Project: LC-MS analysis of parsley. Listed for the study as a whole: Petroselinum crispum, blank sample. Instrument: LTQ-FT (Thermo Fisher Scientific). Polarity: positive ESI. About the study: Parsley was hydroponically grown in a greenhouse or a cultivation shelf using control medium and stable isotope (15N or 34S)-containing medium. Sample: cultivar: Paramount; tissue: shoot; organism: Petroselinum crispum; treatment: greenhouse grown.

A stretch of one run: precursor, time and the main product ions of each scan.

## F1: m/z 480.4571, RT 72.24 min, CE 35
349.242 (21), 395.409 (18), 418.334 (20), 420.252 (28), 423.476 (60), 434.054 (19), 436.436 (27), 448.321 (25), 462.398 (100), 463.356 (77)

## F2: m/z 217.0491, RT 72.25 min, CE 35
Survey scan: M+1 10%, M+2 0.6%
115.004 (1), 117.083 (2), 145.004 (1), 161.004 (1), 172.968 (14), 174.011 (8), 189.022 (2), 190.067 (1), 201.999 (100), 202.964 (58)

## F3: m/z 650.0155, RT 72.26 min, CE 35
272.253 (75), 419.299 (57), 421.790 (52), 427.464 (54), 488.847 (64), 520.398 (61), 535.439 (75), 561.154 (57), 631.409 (100), 632.135 (75)

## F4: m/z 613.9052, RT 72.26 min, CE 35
451.339 (29), 495.350 (26), 553.302 (55), 555.356 (36), 565.154 (28), 568.798 (25), 569.503 (48), 581.451 (29), 595.357 (100), 596.404 (50)

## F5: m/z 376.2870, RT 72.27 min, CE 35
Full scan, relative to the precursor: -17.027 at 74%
164.836 (11), 187.145 (14), 205.021 (12), 305.314 (13), 317.102 (29), 330.401 (25), 333.932 (22), 341.195 (58), 358.193 (100), 359.186 (33)

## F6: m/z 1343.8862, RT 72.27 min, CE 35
679.093 (53), 1182.699 (29), 1271.106 (100), 1299.760 (84)

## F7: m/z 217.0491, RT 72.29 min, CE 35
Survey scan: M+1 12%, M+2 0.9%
116.981 (2), 145.052 (1), 160.924 (2), 162.159 (1), 173.040 (14), 174.125 (9), 188.953 (2), 190.052 (2), 201.965 (100), 202.966 (69)

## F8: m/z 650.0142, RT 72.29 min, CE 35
271.130 (19), 361.257 (27), 473.374 (18), 519.283 (22), 603.542 (34), 616.837 (32), 620.964 (52), 631.287 (100), 632.194 (81), 637.724 (23)

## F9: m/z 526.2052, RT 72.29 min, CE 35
327.142 (35), 359.297 (35), 376.328 (35), 417.867 (47), 426.229 (35), 440.072 (39), 455.746 (54), 490.448 (51), 507.686 (100), 508.582 (81)

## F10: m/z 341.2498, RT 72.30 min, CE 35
109.036 (2), 120.987 (3), 135.057 (4), 147.081 (2), 148.952 (2), 217.169 (2), 231.187 (2), 247.193 (4), 305.319 (3), 323.243 (100)

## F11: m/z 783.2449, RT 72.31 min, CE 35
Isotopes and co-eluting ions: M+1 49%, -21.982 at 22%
255.182 (3), 283.212 (2), 284.120 (2), 403.157 (100), 565.041 (4), 607.261 (2), 633.347 (2), 651.190 (26), 697.185 (15), 739.060 (2)

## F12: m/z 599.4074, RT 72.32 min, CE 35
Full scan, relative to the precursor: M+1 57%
221.199 (14), 237.207 (4), 359.292 (4), 377.247 (5), 391.238 (6), 441.249 (8), 493.539 (4), 507.362 (100), 563.427 (6), 581.475 (43)

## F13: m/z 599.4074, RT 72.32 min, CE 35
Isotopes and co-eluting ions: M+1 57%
209.013 (7), 221.056 (8), 222.153 (6), 374.324 (6), 392.177 (9), 442.224 (10), 507.601 (41), 508.456 (100), 564.417 (10), 582.461 (74)

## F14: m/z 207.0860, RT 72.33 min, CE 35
111.067 (13), 128.966 (37), 133.041 (38), 144.963 (20), 146.935 (31), 151.074 (73), 176.049 (52), 177.099 (16), 188.986 (100), 192.060 (14)

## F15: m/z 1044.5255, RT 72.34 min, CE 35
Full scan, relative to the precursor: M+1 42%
308.149 (31), 735.328 (11), 753.095 (20), 846.269 (6), 864.456 (32), 882.442 (100), 897.471 (6), 915.275 (16), 1008.576 (7), 1026.330 (37)

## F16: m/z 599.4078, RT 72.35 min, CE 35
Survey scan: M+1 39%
209.030 (5), 221.233 (17), 281.213 (7), 299.199 (4), 377.287 (6), 441.278 (7), 489.401 (5), 507.352 (100), 563.558 (8), 581.367 (47)

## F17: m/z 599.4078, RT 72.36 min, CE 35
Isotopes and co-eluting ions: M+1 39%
221.146 (11), 222.131 (6), 365.354 (4), 392.320 (4), 442.318 (4), 490.360 (6), 507.432 (27), 508.409 (100), 564.404 (14), 582.424 (52)

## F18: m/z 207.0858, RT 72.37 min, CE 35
88.919 (17), 128.966 (36), 132.992 (32), 145.067 (24), 146.953 (25), 151.022 (84), 176.019 (76), 177.153 (17), 179.033 (16), 189.079 (100)

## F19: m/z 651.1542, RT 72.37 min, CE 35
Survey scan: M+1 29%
271.043 (100), 272.047 (81), 433.453 (6), 434.161 (9), 474.906 (5), 519.269 (19), 520.230 (85), 565.442 (5), 566.289 (10), 633.417 (4)

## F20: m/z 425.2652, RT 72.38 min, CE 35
192.069 (25), 223.110 (19), 293.174 (26), 295.080 (18), 323.374 (18), 351.210 (22), 365.283 (34), 367.371 (33), 406.930 (100), 407.658 (22)

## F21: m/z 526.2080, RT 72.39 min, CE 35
340.212 (46), 374.180 (26), 383.363 (40), 386.897 (22), 443.515 (24), 483.505 (35), 485.122 (24), 490.846 (25), 494.393 (23), 508.060 (100)

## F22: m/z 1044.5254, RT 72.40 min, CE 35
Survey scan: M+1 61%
308.143 (37), 489.542 (15), 735.475 (14), 753.218 (27), 864.237 (37), 882.319 (100), 897.360 (9), 915.208 (17), 1025.902 (13), 1026.604 (21)

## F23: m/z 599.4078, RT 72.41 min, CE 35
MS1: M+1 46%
220.976 (12), 222.229 (13), 378.857 (11), 442.326 (7), 443.273 (9), 491.157 (7), 508.291 (52), 509.388 (100), 565.437 (14), 583.375 (61)

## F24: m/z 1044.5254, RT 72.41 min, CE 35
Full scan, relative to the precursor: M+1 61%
308.131 (32), 558.623 (13), 754.177 (17), 854.172 (10), 865.351 (47), 882.860 (100), 883.556 (53), 898.406 (11), 916.394 (26), 1027.378 (42)

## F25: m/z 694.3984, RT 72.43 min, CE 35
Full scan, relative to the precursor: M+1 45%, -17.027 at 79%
271.233 (72), 353.093 (74), 416.121 (60), 497.566 (100), 514.439 (89), 560.379 (39), 648.068 (42), 658.782 (92), 675.845 (88), 676.676 (61)

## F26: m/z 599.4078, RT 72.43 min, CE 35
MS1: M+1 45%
221.121 (7), 222.096 (12), 223.068 (6), 282.104 (6), 283.200 (6), 365.202 (8), 508.461 (52), 509.406 (100), 565.406 (9), 583.475 (70)

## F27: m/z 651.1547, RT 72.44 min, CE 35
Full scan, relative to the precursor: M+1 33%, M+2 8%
271.130 (100), 272.155 (76), 404.096 (4), 434.013 (7), 476.125 (6), 519.297 (26), 520.273 (86), 565.992 (10), 616.749 (2), 633.467 (4)

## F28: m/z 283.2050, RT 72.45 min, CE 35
135.048 (13), 173.086 (13), 209.148 (15), 213.179 (12), 225.250 (17), 236.945 (36), 241.170 (12), 247.197 (16), 255.167 (30), 265.111 (100)

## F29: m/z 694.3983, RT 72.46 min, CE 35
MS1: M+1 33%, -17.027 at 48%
261.204 (28), 288.909 (26), 413.393 (22), 465.186 (21), 524.263 (40), 595.860 (31), 658.197 (37), 659.428 (49), 660.858 (22), 676.258 (100)

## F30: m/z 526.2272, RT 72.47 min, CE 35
324.150 (18), 370.404 (23), 408.478 (24), 413.471 (19), 465.096 (51), 466.925 (18), 490.911 (16), 507.477 (42), 508.439 (100), 509.230 (29)
